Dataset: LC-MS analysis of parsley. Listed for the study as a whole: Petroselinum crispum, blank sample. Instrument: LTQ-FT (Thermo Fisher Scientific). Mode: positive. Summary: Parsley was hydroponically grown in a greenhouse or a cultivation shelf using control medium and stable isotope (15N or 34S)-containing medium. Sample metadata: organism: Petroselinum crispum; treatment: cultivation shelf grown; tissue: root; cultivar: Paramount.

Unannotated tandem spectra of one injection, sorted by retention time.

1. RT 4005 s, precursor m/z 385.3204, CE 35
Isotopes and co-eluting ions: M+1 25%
326.325	100
188.083	13
176.168	5

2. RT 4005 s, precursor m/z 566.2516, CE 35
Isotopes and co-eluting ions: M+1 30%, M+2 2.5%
306.017	100
324.104	74
548.322	63
522.301	57
419.247	39
177.036	21
288.099	17
401.371	17
271.109	16
437.291	10
491.444	10
404.362	10
473.390	8
316.219	8
547.710	8
273.148	6
433.160	5
179.066	5

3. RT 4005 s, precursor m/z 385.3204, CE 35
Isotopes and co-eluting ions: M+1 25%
326.328	100
327.326	28
188.112	15
176.075	6

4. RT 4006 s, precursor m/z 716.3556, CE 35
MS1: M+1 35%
569.457	100
587.537	7
641.574	5
409.461	5

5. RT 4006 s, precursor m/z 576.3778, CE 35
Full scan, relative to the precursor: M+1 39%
329.399	100
177.132	83
248.205	40
312.153	23
331.304	15
558.458	13
400.408	11
328.349	10
305.361	7
561.555	6
383.385	5
286.342	5
314.297	5
436.329	5
559.595	5
313.316	4
493.414	4
533.561	4

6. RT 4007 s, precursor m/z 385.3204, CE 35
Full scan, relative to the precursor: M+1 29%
326.312	100
188.135	13
176.064	5

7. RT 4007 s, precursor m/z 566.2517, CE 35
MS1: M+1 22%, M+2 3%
306.128	100
548.432	91
522.343	78
324.217	78
419.187	40
176.997	28
404.268	18
473.324	16
401.315	16
288.166	13
437.219	12
271.123	12
491.337	11
316.275	9
275.216	8
273.272	7
433.128	7
520.320	7

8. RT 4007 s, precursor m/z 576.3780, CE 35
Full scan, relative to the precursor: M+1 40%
329.323	100
177.096	93
248.253	41
312.344	19
400.311	16
558.362	14
300.305	13
453.403	6
330.383	5
467.549	5
303.258	5
286.255	5
411.324	4
383.462	4
305.174	4
505.412	4
561.688	4
314.338	4

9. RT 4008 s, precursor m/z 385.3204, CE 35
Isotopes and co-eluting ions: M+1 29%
326.300	100
327.317	82
188.105	21
176.019	8
189.189	6
200.140	4

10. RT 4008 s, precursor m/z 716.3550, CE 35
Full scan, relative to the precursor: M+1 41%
569.542	100
587.495	9
641.465	6
409.301	4

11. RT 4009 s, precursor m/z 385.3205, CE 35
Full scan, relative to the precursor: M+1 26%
326.323	100
188.062	14
176.167	5

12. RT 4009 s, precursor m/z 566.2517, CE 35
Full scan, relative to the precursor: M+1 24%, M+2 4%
522.441	100
306.148	80
548.356	72
324.138	66
419.303	29
177.014	25
401.271	16
288.177	15
271.079	13
473.274	13
404.412	13
547.550	11
491.470	9
437.233	9
316.267	9
318.341	9
275.285	8
317.331	7
